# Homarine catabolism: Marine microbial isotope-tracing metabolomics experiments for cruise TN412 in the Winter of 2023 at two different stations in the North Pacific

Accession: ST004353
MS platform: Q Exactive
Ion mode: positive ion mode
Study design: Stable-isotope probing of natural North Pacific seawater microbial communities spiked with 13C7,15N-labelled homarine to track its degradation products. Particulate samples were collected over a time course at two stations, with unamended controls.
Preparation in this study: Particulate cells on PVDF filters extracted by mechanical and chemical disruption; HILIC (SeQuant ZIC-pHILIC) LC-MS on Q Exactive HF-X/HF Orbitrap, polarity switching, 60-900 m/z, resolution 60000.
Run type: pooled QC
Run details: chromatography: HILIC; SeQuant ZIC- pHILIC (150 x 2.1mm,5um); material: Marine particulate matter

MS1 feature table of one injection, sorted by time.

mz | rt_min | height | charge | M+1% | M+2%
370.259 | 1.76 | 7.5e4 | - | - | -
312.181 | 1.76 | 6.8e4 | - | - | -
155.107 | 1.76 | 5.9e4 | - | - | -
371.183 | 1.76 | 5.7e4 | - | - | -
303.121 | 1.76 | 5.0e4 | - | - | -
330.228 | 1.76 | 4.7e4 | - | - | -
365.196 | 1.76 | 4.3e4 | - | - | -
246.170 | 1.76 | 4.2e4 | - | - | -
261.149 | 1.76 | 4.2e4 | - | - | -
143.086 | 1.76 | 3.9e4 | - | - | -
194.154 | 1.76 | 3.7e4 | - | - | -
328.197 | 1.78 | 1.7e5 | - | - | -
184.170 | 1.78 | 1.1e5 | - | - | -
308.170 | 1.78 | 8.9e4 | - | - | -
238.202 | 1.78 | 4.0e4 | - | - | -
284.187 | 1.78 | 3.5e4 | - | - | -
112.062 | 1.78 | 3.4e4 | - | - | -
230.140 | 1.78 | 3.2e4 | - | - | -
210.170 | 1.80 | 5.1e4 | - | - | -
388.254 | 1.81 | 2.5e5 | 1 | 16 | -
321.155 | 1.81 | 1.4e5 | - | - | -
135.102 | 1.81 | 1.4e5 | - | - | -
156.138 | 1.81 | 1.1e5 | - | - | -
267.123 | 1.81 | 5.6e4 | - | - | -
367.215 | 1.81 | 5.0e4 | - | - | -
225.112 | 1.81 | 4.8e4 | - | - | -
270.170 | 1.81 | 4.5e4 | - | - | -
122.097 | 1.81 | 4.0e4 | - | - | -
302.269 | 1.81 | 3.9e4 | - | - | -
190.032 | 1.81 | 3.5e4 | - | - | -
106.066 | 1.81 | 3.4e4 | - | - | -
313.143 | 1.81 | 3.3e4 | - | - | -
270.038 | 1.81 | 3.2e4 | - | - | -
113.110 | 1.83 | 2.1e5 | - | - | -
195.123 | 1.83 | 1.3e5 | - | - | -
289.126 | 1.83 | 1.2e5 | - | - | -
171.138 | 1.83 | 1.1e5 | - | - | -
291.273 | 1.83 | 9.6e4 | - | - | -
112.421 | 1.83 | 5.9e4 | - | - | -
112.175 | 1.83 | 5.3e4 | - | - | -
112.051 | 1.83 | 4.8e4 | - | - | -
336.202 | 1.83 | 4.7e4 | - | - | -
169.122 | 1.83 | 4.5e4 | - | - | -
297.206 | 1.83 | 4.2e4 | - | - | -
158.118 | 1.83 | 4.1e4 | - | - | -
422.239 | 1.83 | 3.7e4 | - | - | -
369.135 | 1.83 | 3.6e4 | - | - | -
126.066 | 1.83 | 3.5e4 | - | - | -
291.144 | 1.83 | 3.4e4 | - | - | -
109.065 | 1.83 | 3.4e4 | - | - | -
117.055 | 1.84 | 1.5e5 | - | - | -
312.202 | 1.84 | 1.3e5 | - | - | -
248.222 | 1.84 | 3.8e4 | - | - | -
96.045 | 1.84 | 3.5e4 | - | - | -
96.056 | 1.84 | 3.3e4 | - | - | -
327.201 | 1.86 | 7.2e4 | - | - | -
272.186 | 1.86 | 6.0e4 | - | - | -
215.176 | 1.86 | 4.9e4 | - | - | -
394.208 | 1.86 | 4.2e4 | - | - | -
181.122 | 1.86 | 3.3e4 | - | - | -
314.196 | 1.87 | 6.6e4 | - | - | -
262.238 | 1.87 | 4.9e4 | - | - | -
291.121 | 1.87 | 4.8e4 | - | - | -
120.081 | 1.89 | 3.3e4 | - | - | -
738.811 | 1.89 | 3.3e4 | - | - | -
283.175 | 1.90 | 2.2e5 | 1 | 15 | -
279.170 | 1.90 | 7.8e4 | - | - | -
219.215 | 1.90 | 5.5e4 | - | - | -
716.830 | 1.90 | 5.0e4 | - | - | -
60.056 | 1.90 | 4.0e4 | - | - | -
139.112 | 1.90 | 3.8e4 | - | - | -
167.107 | 1.92 | 7.4e4 | - | - | -
532.297 | 1.92 | 4.9e4 | - | - | -
223.118 | 1.92 | 3.5e4 | - | - | -
144.102 | 1.92 | 3.2e4 | - | - | -
276.182 | 1.92 | 3.2e4 | - | - | -
126.092 | 1.93 | 4.0e4 | - | - | -
209.139 | 1.93 | 4.0e4 | - | - | -
125.096 | 1.93 | 3.9e4 | - | - | -
85.077 | 1.95 | 2.8e5 | - | - | -
245.186 | 1.95 | 1.3e5 | - | - | -
271.238 | 1.95 | 5.1e4 | - | - | -
143.107 | 1.95 | 4.9e4 | - | - | -
66.035 | 1.95 | 3.2e4 | - | - | -
208.170 | 1.96 | 4.7e4 | - | - | -
376.197 | 1.96 | 3.4e4 | - | - | -
266.173 | 1.98 | 1.0e5 | - | - | -
180.175 | 1.98 | 4.0e4 | - | - | -
251.131 | 1.98 | 3.8e4 | - | - | -
289.249 | 2.00 | 2.5e5 | 1 | 17 | -
343.296 | 2.00 | 5.8e4 | - | - | -
252.991 | 2.00 | 5.1e4 | - | - | -
174.149 | 2.00 | 3.9e4 | - | - | -
277.105 | 2.00 | 3.8e4 | - | - | -
260.186 | 2.00 | 3.6e4 | - | - | -
112.062 | 2.00 | 3.4e4 | - | - | -
96.089 | 2.01 | 3.6e5 | - | - | -
256.175 | 2.01 | 2.9e5 | 1 | 9 | -
246.207 | 2.01 | 2.2e5 | 1 | 17 | -
180.102 | 2.01 | 1.3e5 | - | - | -
261.131 | 2.01 | 6.4e4 | - | - | -
186.149 | 2.01 | 3.8e4 | - | - | -
88.076 | 2.03 | 3.1e5 | - | - | -
304.248 | 2.03 | 6.6e4 | - | - | -
229.191 | 2.03 | 3.2e4 | - | - | -
396.801 | 2.04 | 4.2e4 | - | - | -
284.206 | 2.04 | 4.1e4 | - | - | -
436.342 | 2.04 | 3.3e4 | - | - | -
178.086 | 2.04 | 3.3e4 | - | - | -
72.081 | 2.06 | 2.5e5 | - | - | -
112.051 | 2.06 | 6.0e4 | - | - | -
117.102 | 2.06 | 5.4e4 | - | - | -
135.102 | 2.07 | 3.5e5 | - | - | -
152.128 | 2.07 | 3.3e5 | - | - | -
117.091 | 2.07 | 1.6e5 | - | - | -
179.065 | 2.07 | 4.0e4 | - | - | -
185.092 | 2.07 | 3.5e4 | - | - | -
453.344 | 2.09 | 2.3e5 | 1 | 28 | -
86.061 | 2.09 | 1.6e5 | - | - | -
362.093 | 2.09 | 7.8e4 | - | - | -
112.175 | 2.09 | 7.4e4 | - | - | -
263.143 | 2.09 | 5.1e4 | - | - | -
384.403 | 2.09 | 5.0e4 | - | - | -
102.128 | 2.09 | 3.6e4 | - | - | -
400.916 | 2.09 | 3.6e4 | - | - | -
234.134 | 2.09 | 3.4e4 | - | - | -
614.810 | 2.09 | 3.3e4 | - | - | -
470.370 | 2.09 | 3.2e4 | - | - | -
340.259 | 2.10 | 1.4e5 | - | - | -
227.212 | 2.10 | 4.0e4 | - | - | -
215.088 | 2.10 | 3.2e4 | - | - | -
97.077 | 2.12 | 2.6e5 | - | - | -
140.082 | 2.12 | 2.4e5 | - | - | -
130.086 | 2.12 | 1.8e5 | - | - | -
137.082 | 2.12 | 1.7e5 | - | - | -
136.087 | 2.12 | 1.4e5 | - | - | -
128.082 | 2.12 | 1.2e5 | - | - | -
102.067 | 2.12 | 1.2e5 | - | - | -
174.113 | 2.12 | 1.2e5 | - | - | -
103.087 | 2.12 | 1.2e5 | - | - | -
127.087 | 2.12 | 9.7e4 | - | - | -
154.098 | 2.12 | 9.0e4 | - | - | -
117.066 | 2.12 | 8.8e4 | - | - | -
107.071 | 2.12 | 8.4e4 | - | - | -
115.087 | 2.12 | 8.1e4 | - | - | -
126.103 | 2.12 | 7.3e4 | - | - | -
126.066 | 2.12 | 7.0e4 | - | - | -
152.082 | 2.12 | 6.4e4 | - | - | -
69.045 | 2.12 | 4.1e4 | - | - | -
144.077 | 2.12 | 3.8e4 | - | - | -
266.160 | 2.13 | 1.6e5 | - | - | -
176.128 | 2.13 | 5.1e4 | - | - | -
286.213 | 2.13 | 3.7e4 | - | - | -
265.155 | 2.13 | 3.7e4 | - | - | -
244.264 | 2.13 | 3.4e4 | - | - | -
215.164 | 2.13 | 3.2e4 | - | - | -
212.165 | 2.15 | 8.1e4 | - | - | -
124.076 | 2.15 | 5.8e4 | - | - | -
275.233 | 2.15 | 4.8e4 | - | - | -
105.045 | 2.15 | 4.2e4 | - | - | -
236.113 | 2.15 | 3.6e4 | - | - | -
138.091 | 2.16 | 1.4e5 | - | - | -
230.175 | 2.16 | 6.2e4 | - | - | -
282.155 | 2.16 | 5.1e4 | - | - | -
234.185 | 2.16 | 4.6e4 | - | - | -
394.171 | 2.16 | 3.6e4 | - | - | -
335.978 | 2.16 | 3.6e4 | - | - | -
231.171 | 2.18 | 1.2e5 | - | - | -
181.026 | 2.19 | 6.8e4 | - | - | -
129.103 | 2.19 | 4.6e4 | - | - | -
283.139 | 2.19 | 4.2e4 | - | - | -
112.050 | 2.19 | 4.0e4 | - | - | -
300.166 | 2.21 | 5.0e4 | - | - | -
307.116 | 2.22 | 1.6e5 | 1 | 20 | -
87.056 | 2.22 | 1.5e5 | - | - | -
102.067 | 2.22 | 1.3e5 | - | - | -
330.191 | 2.22 | 1.2e5 | - | - | -
137.082 | 2.22 | 1.1e5 | - | - | -
126.066 | 2.22 | 8.2e4 | - | - | -
139.098 | 2.22 | 7.2e4 | - | - | -
285.133 | 2.22 | 6.4e4 | - | - | -
152.082 | 2.22 | 6.2e4 | - | - | -
126.103 | 2.22 | 5.7e4 | - | - | -
165.076 | 2.22 | 4.4e4 | - | - | -
302.160 | 2.22 | 3.8e4 | - | - | -
77.039 | 2.22 | 3.3e4 | - | - | -
233.150 | 2.24 | 2.9e5 | 1 | 13 | -
324.165 | 2.24 | 5.8e4 | - | - | -
352.197 | 2.25 | 1.2e5 | - | - | -
289.128 | 2.25 | 1.1e5 | - | - | -
116.017 | 2.25 | 4.9e4 | - | - | -
386.202 | 2.25 | 3.8e4 | - | - | -
356.192 | 2.27 | 2.7e5 | - | - | -
110.061 | 2.27 | 2.4e5 | - | - | -
351.217 | 2.27 | 5.9e4 | - | - | -
144.102 | 2.27 | 5.2e4 | - | - | -
228.171 | 2.27 | 4.7e4 | - | - | -
84.081 | 2.27 | 3.5e4 | - | - | -
222.134 | 2.27 | 3.3e4 | - | - | -
173.078 | 2.28 | 3.1e5 | - | - | -
